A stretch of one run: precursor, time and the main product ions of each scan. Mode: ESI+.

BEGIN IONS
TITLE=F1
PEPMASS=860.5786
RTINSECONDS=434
184.0737 8
385.2743 4
653.5550 8
677.5476 17
794.6071 19
801.5414 21
802.6229 100
END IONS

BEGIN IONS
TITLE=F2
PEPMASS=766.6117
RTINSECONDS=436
184.0738 26
579.5348 6
601.5181 7
625.5568 3
699.4933 7
728.5621 3
742.5368 55
766.6113 100
END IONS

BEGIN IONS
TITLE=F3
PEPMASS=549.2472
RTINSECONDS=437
57.0724 15
159.0799 30
171.0284 10
187.0293 4
187.1055 14
193.0514 11
215.1439 55
223.0519 73
241.0654 28
279.1175 100
END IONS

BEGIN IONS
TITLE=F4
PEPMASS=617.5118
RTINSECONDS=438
498.1527 6
557.1636 51
558.1630 9
579.5342 100
599.5020 5
617.5131 39
END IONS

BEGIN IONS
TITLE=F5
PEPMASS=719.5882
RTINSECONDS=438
498.1454 3
499.1579 5
557.1620 19
558.1642 17
579.5350 35
599.5037 4
616.1757 100
617.1777 80
617.5127 27
719.5814 8
END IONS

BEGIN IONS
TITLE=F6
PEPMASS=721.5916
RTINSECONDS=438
579.5354 13
580.5382 100
END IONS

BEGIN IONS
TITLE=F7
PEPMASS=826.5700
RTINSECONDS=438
184.0740 65
767.5012 12
814.6337 100
END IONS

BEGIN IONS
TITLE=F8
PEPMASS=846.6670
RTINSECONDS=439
184.0738 12
788.6172 100
826.6309 10
846.6694 24
END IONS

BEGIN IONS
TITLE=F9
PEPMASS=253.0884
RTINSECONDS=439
59.0638 48
116.9686 41
195.0359 100
253.0897 5
END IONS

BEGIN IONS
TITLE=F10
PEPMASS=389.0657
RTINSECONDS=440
116.9687 12
195.0362 100
371.0545 23
389.0632 4
END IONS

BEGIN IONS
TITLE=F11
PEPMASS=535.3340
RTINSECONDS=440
147.1180 3
195.0360 86
235.0502 4
265.2697 3
291.1150 5
329.0080 3
371.0539 27
389.0634 5
535.3337 100
END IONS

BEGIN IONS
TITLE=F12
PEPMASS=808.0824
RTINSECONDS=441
184.0730 7
613.5558 100
614.1812 12
748.5587 5
754.5742 76
END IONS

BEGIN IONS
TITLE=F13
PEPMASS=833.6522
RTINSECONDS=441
184.0733 1
613.5527 3
614.1800 2
649.5110 1
650.5170 3
650.5828 10
748.5568 1
754.5736 3
774.5076 2
774.5751 17
807.5754 1
807.6309 5
808.0909 1
808.2141 2
808.5820 5
831.0109 1
833.6451 100
END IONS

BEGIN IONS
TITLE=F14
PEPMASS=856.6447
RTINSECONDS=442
184.0733 6
650.5237 5
650.5844 19
673.5126 4
774.5754 35
797.5128 7
833.5797 18
833.6469 100
END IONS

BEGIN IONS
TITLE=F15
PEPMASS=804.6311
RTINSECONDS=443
184.0737 44
185.0766 6
789.6214 88
804.6284 100
END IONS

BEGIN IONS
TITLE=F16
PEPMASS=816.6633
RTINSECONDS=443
184.0736 61
185.0765 12
186.0781 5
758.5693 6
789.6204 34
804.5410 5
804.6315 100
814.0573 4
END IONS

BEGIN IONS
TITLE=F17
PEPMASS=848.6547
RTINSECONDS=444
184.0734 22
185.0767 3
789.6177 4
790.6221 14
804.6267 6
816.6406 100
848.6544 66
END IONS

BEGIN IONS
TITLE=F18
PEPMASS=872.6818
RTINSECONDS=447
184.0734 16
814.6329 100
840.6426 61
872.6807 30
END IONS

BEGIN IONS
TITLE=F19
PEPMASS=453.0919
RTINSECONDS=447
217.0166 35
259.0643 100
453.0902 21
END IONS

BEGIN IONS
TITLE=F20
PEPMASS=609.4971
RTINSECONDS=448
59.0639 7
146.8747 3
217.0187 5
250.9943 6
259.0658 21
269.0048 19
287.0147 4
342.9185 13
360.9265 14
393.0379 5
427.0105 27
445.0226 100
463.0389 6
487.0300 16
487.0668 7
609.5020 20
END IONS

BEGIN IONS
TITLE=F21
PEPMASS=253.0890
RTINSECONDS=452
59.0643 43
116.9691 38
134.9792 3
195.0366 100
217.0188 12
253.0893 9
END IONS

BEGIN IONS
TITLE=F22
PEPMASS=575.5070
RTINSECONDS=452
149.1329 1
163.1485 2
195.0354 30
239.2409 1
245.2248 1
253.0886 4
263.2435 2
265.2555 2
313.2809 2
339.2460 1
339.2904 17
573.6975 1
575.5038 100
END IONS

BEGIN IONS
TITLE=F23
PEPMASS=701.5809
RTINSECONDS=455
327.0789 5
383.1420 12
439.2043 38
495.2674 100
551.3291 56
607.3915 36
663.4538 37
END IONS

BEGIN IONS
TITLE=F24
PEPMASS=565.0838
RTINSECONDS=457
195.0360 26
310.9971 4
329.0080 12
371.0545 100
429.3734 35
483.3861 15
565.0848 7
END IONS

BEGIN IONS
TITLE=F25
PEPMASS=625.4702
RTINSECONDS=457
195.0368 27
285.1712 6
303.1808 5
310.9959 6
329.0092 13
371.0553 100
429.3748 18
483.3906 11
565.0851 7
625.4691 19
END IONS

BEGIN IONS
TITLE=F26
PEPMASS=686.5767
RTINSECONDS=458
337.2747 6
339.2902 7
383.1395 6
387.2803 4
393.0328 7
439.2001 8
439.2253 4
495.2583 22
495.2988 3
496.2667 5
497.2663 6
551.3293 25
607.3950 31
609.3982 7
641.5132 100
650.5723 3
651.5333 6
663.3907 4
663.4511 83
665.4592 70
665.5164 27
665.5701 5
669.5458 21
680.4794 7
685.0280 7
685.0592 4
686.5675 31
END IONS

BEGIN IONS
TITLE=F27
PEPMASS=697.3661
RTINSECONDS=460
323.3325 5
339.2912 5
527.4785 5
545.4932 4
601.5178 100
619.1848 3
619.5302 85
697.3653 67
END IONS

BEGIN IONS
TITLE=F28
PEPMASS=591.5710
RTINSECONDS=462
57.0752 9
195.1225 4
591.5634 100
END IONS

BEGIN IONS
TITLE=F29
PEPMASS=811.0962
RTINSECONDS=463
184.0734 52
615.1832 3
616.1741 25
617.1788 88
626.5831 72
627.5867 15
668.5998 14
750.5759 100
751.5802 34
787.6747 6
804.5916 26
809.5679 10
END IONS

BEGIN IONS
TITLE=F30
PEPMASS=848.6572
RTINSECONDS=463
184.0739 14
652.5995 9
776.5908 12
790.6315 29
835.6653 20
845.9706 1
848.6519 100
END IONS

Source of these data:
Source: Mus musculus
Study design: Agouti mouse dams were fed control, Mediterranean or western diets before and during pregnancy and lactation. Plasma lipidomics of offspring at about 10 months of age tests whether prenatal diet changes lipid composition and metabolic risk.
Material: plasma
Method: QTOF positive mode
Treatment: Mediterranean diet (maternal)
Time: 10.1 months of age
Title: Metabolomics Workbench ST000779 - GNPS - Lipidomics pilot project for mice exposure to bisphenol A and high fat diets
